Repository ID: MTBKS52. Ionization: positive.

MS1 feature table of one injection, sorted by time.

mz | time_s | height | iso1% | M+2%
169.978 | 746 | 5.1e0 | - | -
112.517 | 746 | 2.1e1 | - | -
108.971 | 746 | 6.1e0 | - | -
145.954 | 747 | 2.0e1 | - | -
100.013 | 747 | 1.5e1 | - | -
137.966 | 747 | 1.1e1 | - | -
100.956 | 747 | 8.1e0 | - | -
101.964 | 747 | 4.1e0 | - | -
340.366 | 748 | 3.2e1 | - | -
142.992 | 748 | 1.9e1 | - | -
102.132 | 749 | 5.1e0 | - | -
149.025 | 749 | 2.8e1 | - | -
102.509 | 749 | 4.1e0 | - | -
145.958 | 750 | 1.4e1 | - | -
241.886 | 750 | 2.1e1 | - | -
600.483 | 750 | 1.0e1 | - | -
518.397 | 750 | 9.1e0 | - | -
182.966 | 751 | 3.6e1 | - | -
605.426 | 751 | 8.1e0 | - | -
184.992 | 751 | 3.9e1 | - | -
137.973 | 751 | 1.2e1 | - | -
556.449 | 752 | 2.5e1 | - | -
140.957 | 752 | 1.3e1 | - | -
108.968 | 752 | 8.1e0 | - | -
144.988 | 752 | 8.1e0 | - | -
169.971 | 752 | 7.1e0 | - | -
223.991 | 753 | 1.7e1 | - | -
182.973 | 753 | 4.1e1 | - | -
156.995 | 753 | 9.2e0 | - | -
539.420 | 753 | 9.1e0 | - | -
140.994 | 754 | 2.0e1 | - | -
101.010 | 754 | 9.1e0 | - | -
165.989 | 754 | 1.9e1 | - | -
124.961 | 754 | 7.1e0 | - | -
112.973 | 754 | 7.1e0 | - | -
108.964 | 756 | 5.1e0 | - | -
473.346 | 756 | 4.3e1 | - | -
128.950 | 757 | 2.0e1 | - | -
430.328 | 757 | 1.4e1 | - | -
496.401 | 757 | 1.1e1 | - | -
140.956 | 757 | 1.1e1 | - | -
452.379 | 757 | 1.0e1 | - | -
301.143 | 758 | 1.4e1 | - | -
156.991 | 758 | 9.1e0 | - | -
179.995 | 758 | 6.1e0 | - | -
115.967 | 759 | 2.6e1 | - | -
113.017 | 759 | 2.5e1 | - | -
335.265 | 759 | 1.6e1 | - | -
284.922 | 759 | 1.2e1 | - | -
102.130 | 759 | 7.1e0 | - | -
263.243 | 759 | 5.1e0 | - | -
276.054 | 760 | 5.1e0 | - | -
144.985 | 760 | 1.1e1 | - | -
491.277 | 761 | 1.6e1 | - | -
561.397 | 761 | 1.1e1 | - | -
137.961 | 761 | 9.1e0 | - | -
452.394 | 762 | 1.8e1 | - | -
101.510 | 762 | 1.3e1 | - | -
439.386 | 762 | 7.1e0 | - | -
117.970 | 762 | 6.1e0 | - | -
114.015 | 762 | 8.4e0 | - | -
303.891 | 762 | 5.1e0 | - | -
158.010 | 762 | 5.1e0 | - | -
512.415 | 763 | 2.7e1 | - | -
407.339 | 763 | 2.5e1 | - | -
223.988 | 763 | 1.3e1 | - | -
130.969 | 763 | 1.1e1 | - | -
509.288 | 763 | 3.9e1 | - | -
140.995 | 763 | 2.4e1 | - | -
101.075 | 763 | 1.4e1 | - | -
115.966 | 764 | 3.0e1 | - | -
338.281 | 764 | 2.8e1 | - | -
438.384 | 764 | 1.6e1 | - | -
473.343 | 765 | 4.2e1 | - | -
385.301 | 765 | 3.3e1 | - | -
223.992 | 765 | 1.9e1 | - | -
102.510 | 765 | 9.1e0 | - | -
110.519 | 765 | 7.1e0 | - | -
102.087 | 766 | 5.1e0 | - | -
527.275 | 766 | 4.1e0 | - | -
140.997 | 767 | 3.0e1 | - | -
138.989 | 767 | 1.0e1 | - | -
102.129 | 767 | 6.1e0 | - | -
145.959 | 767 | 1.6e1 | - | -
100.015 | 767 | 1.3e1 | - | -
102.035 | 767 | 6.7e0 | - | -
128.954 | 768 | 1.7e1 | - | -
409.379 | 768 | 5.1e0 | - | -
142.993 | 769 | 1.7e1 | - | -
364.324 | 769 | 1.4e1 | - | -
274.852 | 769 | 9.1e0 | - | -
149.028 | 769 | 8.1e0 | - | -
335.264 | 769 | 1.4e1 | - | -
130.966 | 769 | 1.3e1 | - | -
125.970 | 769 | 9.7e0 | - | -
395.365 | 770 | 6.1e0 | - | -
468.391 | 770 | 2.2e1 | - | -
156.990 | 770 | 9.8e0 | - | -
492.291 | 770 | 5.1e0 | - | -
241.891 | 771 | 2.3e1 | - | -
